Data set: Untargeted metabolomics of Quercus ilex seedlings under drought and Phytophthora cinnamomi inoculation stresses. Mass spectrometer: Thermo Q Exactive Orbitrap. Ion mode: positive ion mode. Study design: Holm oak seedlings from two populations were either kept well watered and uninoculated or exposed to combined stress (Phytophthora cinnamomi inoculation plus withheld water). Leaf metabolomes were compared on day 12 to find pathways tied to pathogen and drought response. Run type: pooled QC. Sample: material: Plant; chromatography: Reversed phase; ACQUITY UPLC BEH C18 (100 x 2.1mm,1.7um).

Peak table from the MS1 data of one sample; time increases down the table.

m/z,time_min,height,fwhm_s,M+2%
102.1275,3.05,2.4e6,6,-
427.1016,3.05,2.1e6,5,-
591.1488,3.05,1.6e6,3,-
151.0387,3.05,1.4e6,11,-
402.1387,3.07,2.7e6,7,-
229.1067,3.08,1.9e6,3,-
867.2115,3.09,3.4e6,5,18
452.1178,3.10,2.0e6,4,-
465.1020,3.10,1.9e6,9,-
367.1493,3.12,3.7e6,6,-
783.2383,3.13,2.5e6,4,-
159.0914,3.14,2.6e6,5,-
231.1698,3.14,2.1e6,6,-
407.0942,3.14,1.9e6,7,-
589.2018,3.14,1.8e6,4,-
141.0543,3.14,1.6e6,5,-
430.1699,3.14,1.3e6,7,-
146.0597,3.14,3.5e6,5,-
272.1963,3.14,3.3e6,4,-
118.0648,3.14,2.0e6,5,-
385.1122,3.14,1.9e6,7,-
144.0805,3.14,1.9e6,5,-
132.0805,3.15,1.8e6,5,-
421.1673,3.17,1.6e6,9,-
102.0911,3.20,5.4e6,4,-
192.0652,3.20,2.8e6,4,-
601.1305,3.22,5.6e6,4,8
156.1016,3.22,1.7e6,4,-
679.0727,3.23,2.1e6,3,12
188.1642,3.24,2.1e6,5,-
577.1331,3.24,1.8e6,6,-
206.1748,3.24,3.7e6,4,-
234.2060,3.24,1.5e6,5,-
135.1166,3.25,6.2e6,5,-
153.1271,3.25,1.1e7,5,-
211.1301,3.25,2.2e6,5,-
247.0596,3.28,1.5e6,5,-
578.1399,3.28,1.4e6,17,-
185.0777,3.28,1.6e6,4,-
157.0832,3.28,1.6e6,4,-
227.1248,3.30,1.6e6,5,-
361.1099,3.30,3.0e6,5,-
169.1220,3.30,1.8e6,5,-
437.1070,3.34,1.6e6,3,-
251.0886,3.34,3.9e6,5,-
333.1151,3.34,1.9e6,4,17
149.0119,3.36,4.3e6,30,-
144.0805,3.36,4.3e6,4,-
243.0860,3.37,2.7e6,4,-
311.1596,3.37,2.6e6,5,-
127.9791,3.37,3.6e6,167,-
377.1411,3.40,2.0e6,5,-
302.1229,3.41,1.1e7,4,-
324.1049,3.41,4.9e6,6,-
373.1826,3.41,1.3e6,5,-
118.9788,3.41,9.3e6,53,-
139.0386,3.41,4.8e6,1,-
134.9962,3.41,3.6e6,56,-
136.0731,3.41,3.2e6,3,-
87.0803,3.42,4.6e6,37,-
495.1674,3.43,5.3e6,3,6
307.1679,3.43,3.5e6,3,-
427.1204,3.43,1.7e6,3,-
123.0435,3.43,1.1e7,1,-
374.1438,3.43,6.4e6,2,-
214.0892,3.43,4.7e6,517,-
593.1279,3.43,1.8e6,6,-
211.0572,3.43,1.7e6,3,-
421.1670,3.43,1.5e6,7,-
281.0989,3.44,2.3e6,3,-
408.0494,3.44,1.9e6,6,-
347.1808,3.44,2.0e6,4,-
146.0597,3.44,1.4e6,3,-
121.0645,3.46,3.1e6,3,-
137.0594,3.46,2.5e6,3,-
153.0542,3.47,3.4e6,4,-
375.0376,3.47,1.4e6,7,-
455.0982,3.47,2.6e6,5,-
681.0891,3.47,2.5e6,5,15
391.0102,3.48,9.2e6,6,-
311.0520,3.48,7.3e6,5,-
579.1486,3.48,4.2e6,5,-
634.0754,3.48,2.9e6,5,11
336.1434,3.48,1.7e6,5,-
293.4490,3.48,1.4e6,3,-
288.7511,3.48,1.4e6,3,-
165.0542,3.48,7.0e6,5,-
72.7703,3.48,2.8e6,5,-
423.0361,3.48,2.5e6,5,-
507.1675,3.48,2.1e6,8,-
503.1902,3.48,1.6e6,4,-
235.0933,3.48,1.6e6,4,-
600.1377,3.48,1.6e6,4,-
603.1457,3.48,1.4e6,4,-
207.0647,3.48,1.4e6,4,-
258.1695,3.49,7.3e6,4,-
273.0753,3.49,4.6e6,5,-
137.0594,3.49,3.2e6,6,-
391.1566,3.49,3.2e6,5,-
119.0488,3.49,1.9e6,4,-
151.0385,3.49,1.6e6,6,-
111.0438,3.49,2.6e6,5,-
292.0721,3.49,2.4e6,5,-
227.1248,3.49,2.3e6,4,-
629.1855,3.49,1.8e6,3,-
292.0756,3.49,1.8e6,5,-
206.0444,3.50,1.3e7,4,-
193.0704,3.50,3.8e6,13,-
361.0884,3.50,3.6e6,4,-
674.2218,3.50,2.1e6,6,-
169.1219,3.50,1.4e6,8,-
339.1068,3.50,1.0e7,4,-
156.1016,3.50,2.3e6,3,-
384.1643,3.50,2.2e6,3,-
465.1570,3.51,9.1e6,4,5
346.1851,3.51,1.7e6,3,-
187.1324,3.51,1.5e6,4,-
179.0699,3.52,3.2e6,4,-
318.1542,3.52,4.5e6,4,-
323.1094,3.53,1.9e6,4,-
331.1018,3.54,2.4e6,4,-
305.0649,3.54,1.4e6,3,-
141.9584,3.54,1.2e7,85,-
145.9896,3.54,1.8e6,94,-
261.1304,3.55,1.8e6,5,-
127.9791,3.57,4.0e6,95,-
172.9766,3.57,2.0e6,58,-
104.9632,3.57,4.6e6,66,-
163.0750,3.57,1.8e6,5,-
102.9700,3.57,1.6e6,43,-
395.1440,3.59,2.0e6,4,-
361.1098,3.59,1.7e6,4,-
213.0754,3.59,1.3e6,4,-
325.1251,3.62,1.3e6,4,-
563.1539,3.63,7.3e6,4,8
581.1644,3.63,3.7e6,5,8
213.1118,3.63,3.1e6,3,-
189.0518,3.65,1.9e6,3,-
167.0700,3.66,7.2e6,4,-
177.9920,3.68,1.7e6,94,-
207.0624,3.68,1.3e6,3,-
357.2853,3.68,2.9e6,4,-
169.0492,3.70,3.6e6,5,-
429.2087,3.70,2.7e6,4,-
305.0651,3.70,2.2e6,6,-
595.1437,3.70,3.3e6,5,8
375.1068,3.70,1.6e6,5,-
281.1468,3.72,2.4e6,3,-
259.1648,3.72,2.1e6,3,-
347.1307,3.73,7.5e6,3,-
342.1753,3.73,2.9e6,3,-
265.1518,3.73,1.9e6,6,-
243.1699,3.73,2.6e6,6,-
227.0910,3.74,3.3e6,4,-
420.1494,3.74,6.2e6,3,-
425.1046,3.74,3.5e6,4,-
209.0806,3.74,3.2e6,4,-
107.0489,3.74,2.2e6,4,-
385.1122,3.74,1.9e6,4,-
221.0781,3.75,7.6e6,3,-
199.0962,3.75,5.7e6,3,-
244.1539,3.75,2.4e6,3,-
162.0546,3.75,1.7e6,4,-
346.1490,3.76,1.5e6,3,-
883.2064,3.76,1.5e6,7,-
294.1784,3.76,2.4e6,3,-
154.0860,3.76,2.2e6,3,-
272.1964,3.76,2.1e6,3,-
209.1533,3.77,1.2e7,3,-
304.1386,3.77,7.8e6,4,-
262.2009,3.77,2.5e6,3,-
137.0595,3.77,4.5e6,4,-
326.1205,3.77,3.8e6,3,-
267.1562,3.77,1.9e6,4,-
303.1222,3.77,1.8e6,3,-
123.0438,3.78,2.4e6,4,-
507.1101,3.80,7.1e6,3,5
479.1727,3.80,5.6e6,3,6
502.1546,3.80,2.5e6,4,-
281.1491,3.80,2.3e6,3,-
485.1280,3.80,2.0e6,4,-
391.1567,3.80,2.5e6,8,-
191.1427,3.81,1.5e6,6,-
443.1516,3.82,2.0e6,4,-
205.1220,3.82,5.6e6,3,-
223.1325,3.82,2.7e6,3,-
179.0335,3.82,2.4e6,3,-
227.0910,3.82,1.9e6,4,-
147.0438,3.83,2.2e6,4,-
463.1564,3.83,1.9e6,3,-
125.0387,3.84,4.0e6,159,-
167.0701,3.84,2.8e6,4,-
199.0573,3.85,3.4e6,3,-
229.1067,3.85,2.5e6,3,-
251.0885,3.85,1.8e6,3,-
211.0962,3.85,1.8e6,3,-
427.1203,3.86,1.4e6,3,-
438.1023,3.86,1.5e6,3,-
406.1102,3.88,3.2e6,3,-
211.1301,3.88,2.5e6,3,-
267.1562,3.88,1.9e6,3,-
867.2117,3.88,6.6e6,5,17
222.0757,3.88,3.8e6,3,-
107.0853,3.88,2.1e6,4,-
493.1671,3.88,1.8e6,3,-
171.1376,3.88,1.5e6,5,-
135.1166,3.89,4.7e6,4,-
317.1015,3.89,1.9e6,4,-
227.1248,3.89,1.6e6,3,-
153.1271,3.89,8.6e6,4,-
156.1017,3.90,1.8e6,3,-
373.1826,3.91,2.4e6,3,-
179.0335,3.92,2.4e6,3,-
441.1360,3.92,2.2e6,3,-
260.1853,3.92,1.8e6,3,-
288.2165,3.92,1.4e6,3,-
209.1144,3.93,2.0e6,3,-
153.0179,3.93,1.7e6,5,-
315.0706,3.94,4.4e6,4,-
429.2088,3.94,3.3e6,3,-
472.1442,3.94,1.5e6,4,-
467.1881,3.95,6.7e6,3,5
449.1622,3.95,1.8e6,3,-
462.2326,3.96,3.1e6,3,-
477.0995,3.96,2.6e6,4,-
281.1468,3.96,2.3e6,3,-
259.1649,3.96,1.9e6,3,-
521.1832,3.96,1.5e6,4,-
131.0701,3.96,5.6e6,3,-
194.1021,3.96,2.3e6,3,-
177.0754,3.96,2.0e6,3,-
731.1596,3.97,6.6e6,3,11
441.0809,3.97,3.2e6,4,-
344.1335,3.99,6.2e6,3,-
438.1023,3.99,1.8e6,3,-
163.0751,3.99,1.3e6,9,-
349.0889,4.00,4.1e6,3,-
451.1225,4.00,1.5e6,3,-
211.1302,4.00,9.3e6,3,-
185.0807,4.00,6.2e6,3,-
581.1646,4.00,3.0e6,3,9
421.1122,4.00,2.0e6,3,-
347.1331,4.00,1.9e6,3,-
461.1046,4.00,1.5e6,3,-
135.1166,4.01,7.2e6,3,-
439.1226,4.01,4.0e6,3,-
216.0878,4.01,2.3e6,2,-
305.1567,4.01,1.8e6,5,-
281.0992,4.02,8.8e6,3,-
259.1173,4.02,2.6e6,3,-
261.0866,4.02,1.6e6,3,-
167.0701,4.02,1.4e6,3,-
136.9893,4.03,6.2e6,94,-
147.0438,4.03,2.7e6,5,-
474.2173,4.03,1.5e6,3,-
231.1124,4.04,3.3e6,3,-
521.1832,4.04,1.7e6,3,-
173.9845,4.04,1.0e7,154,-
156.1017,4.04,8.8e6,3,3
403.1017,4.05,2.0e6,3,-
390.1751,4.05,1.3e6,3,-
204.1592,4.06,3.7e6,3,-
193.0858,4.06,3.6e6,3,-
395.1306,4.06,2.8e6,3,-
358.1125,4.06,2.1e6,2,-
434.1651,4.06,1.7e6,3,-
232.1903,4.06,1.4e6,3,-
151.1115,4.06,2.7e6,4,-
351.1545,4.07,3.8e6,2,-
209.1144,4.07,3.5e6,4,-
293.0288,4.08,3.2e6,3,-
184.0965,4.08,1.7e6,3,-
731.1596,4.09,2.6e6,3,10
438.1023,4.09,2.5e6,3,-
275.0910,4.09,1.9e6,3,-
349.0911,4.10,1.6e6,3,-
165.0907,4.10,2.9e6,3,-
324.1049,4.12,9.9e6,3,-
225.1230,4.12,2.6e6,3,-
140.0704,4.12,2.4e6,3,-
449.1623,4.12,1.9e6,3,-
127.0751,4.12,1.4e6,7,-
398.2015,4.13,1.2e7,2,3
319.1496,4.13,7.0e6,2,-
185.0777,4.13,5.2e6,3,-
182.0809,4.13,3.4e6,2,-
501.1570,4.13,2.6e6,2,-
496.2016,4.13,2.2e6,2,-
145.0493,4.13,1.8e6,6,-
347.1807,4.13,1.4e6,2,-
156.1017,4.13,2.1e6,3,-
481.1669,4.13,1.5e6,2,-
197.0806,4.14,9.2e6,3,-
219.0624,4.14,3.2e6,3,-
325.1251,4.15,1.7e6,3,-
340.1961,4.16,2.2e6,3,-
295.1383,4.16,2.0e6,3,-
147.0438,4.17,3.4e6,3,-
265.1042,4.17,2.1e6,3,-
243.1224,4.17,1.8e6,3,-
419.1153,4.17,2.7e6,3,-
483.1464,4.17,2.6e6,4,-
495.1464,4.17,1.6e6,3,-
289.0702,4.18,7.5e6,4,-
395.1806,4.18,2.2e6,3,-
107.0489,4.18,8.4e6,3,-
365.0991,4.18,2.8e6,3,-
601.1306,4.19,3.3e6,3,8
385.1462,4.20,1.3e6,3,-
405.1361,4.21,4.6e6,3,-
403.1017,4.21,1.2e7,3,3
385.2803,4.21,4.6e6,3,-
409.1598,4.22,1.2e7,3,5
227.1248,4.22,2.1e6,3,-
339.2749,4.22,1.8e6,2,-
359.1693,4.22,1.4e6,3,-
372.1435,4.22,5.6e6,4,-
131.0489,4.22,2.1e6,3,-
487.2013,4.23,6.1e6,3,4
565.1883,4.23,5.1e6,3,6
363.1432,4.23,4.2e6,2,6
163.0750,4.23,4.0e6,3,-
504.2278,4.23,3.5e6,3,-
560.2329,4.23,1.7e6,3,-
519.2039,4.23,1.5e6,4,-
225.0754,4.23,1.4e6,3,-
237.0729,4.23,1.5e6,3,-
262.2009,4.24,4.1e6,3,-
290.2321,4.24,3.9e6,3,-
267.1562,4.24,3.1e6,3,-
449.1622,4.25,2.1e6,3,-
358.1490,4.25,1.9e6,2,-
331.1359,4.25,1.6e6,3,-
171.1014,4.25,1.4e6,3,-
227.0910,4.26,2.0e6,3,-
193.0829,4.26,1.7e6,2,-
387.1279,4.26,3.4e6,3,-
425.1410,4.26,2.6e6,3,-
313.0678,4.26,2.4e6,3,22
404.1546,4.26,2.1e6,3,-
409.1098,4.26,2.0e6,3,-
420.1857,4.26,1.9e6,3,-
317.1203,4.27,1.0e7,3,-
521.1832,4.27,5.7e6,3,-
312.1648,4.27,5.4e6,3,8
481.1670,4.27,2.3e6,3,-
389.1775,4.27,1.9e6,8,-
411.1255,4.27,1.8e6,3,-
171.0987,4.27,1.7e6,3,-
476.2118,4.27,1.5e6,3,-
387.1620,4.28,6.9e6,3,-
386.1591,4.28,4.2e6,3,-
185.1170,4.28,4.0e6,3,-
391.1568,4.28,2.1e6,3,-
223.0935,4.28,1.9e6,3,-
453.1359,4.29,5.6e6,3,-
305.1015,4.29,1.6e6,3,-
309.0963,4.29,1.4e6,4,-
439.1226,4.29,3.9e6,3,-
225.1481,4.29,3.6e6,4,-
199.0598,4.29,2.7e6,3,-
147.0438,4.30,2.7e6,8,-
349.1487,4.30,2.1e6,3,-
335.1330,4.30,3.2e6,4,-
145.0856,4.30,2.3e6,4,-
565.1882,4.31,3.2e6,3,-
363.1432,4.31,2.5e6,2,-
102.9700,4.31,1.4e6,7,-
199.0962,4.32,3.1e6,3,-
473.1046,4.32,2.3e6,3,-
179.0699,4.32,1.6e6,7,-
451.1227,4.32,1.5e6,3,-
181.0857,4.32,1.3e6,8,-
289.0703,4.33,1.2e7,3,-
271.0596,4.33,2.2e6,3,-
197.0806,4.33,1.5e6,3,-
209.1144,4.33,5.1e6,5,-
406.1101,4.33,3.7e6,3,-
471.0186,4.33,2.7e6,3,-
405.1359,4.33,1.7e6,3,-
499.1778,4.33,1.4e6,2,24
403.1568,4.34,7.9e6,3,3
222.0757,4.34,7.7e6,3,-
457.1907,4.34,7.2e6,3,-
439.1802,4.34,2.3e6,3,-
398.2014,4.34,1.0e7,3,3
474.2173,4.34,9.7e6,3,5
219.1223,4.34,2.2e6,3,-
248.0725,4.34,1.6e6,3,-
511.1776,4.36,5.7e6,2,4
153.1271,4.36,4.8e6,3,-
193.1220,4.36,3.7e6,3,-
506.2223,4.36,3.2e6,2,-
223.1324,4.36,3.0e6,3,-
205.1220,4.36,2.7e6,3,-
211.1299,4.36,1.7e6,3,-
444.2067,4.36,1.6e6,3,-
449.1621,4.37,1.2e7,3,4
123.0438,4.37,1.1e7,3,-
347.1307,4.37,8.0e6,3,5
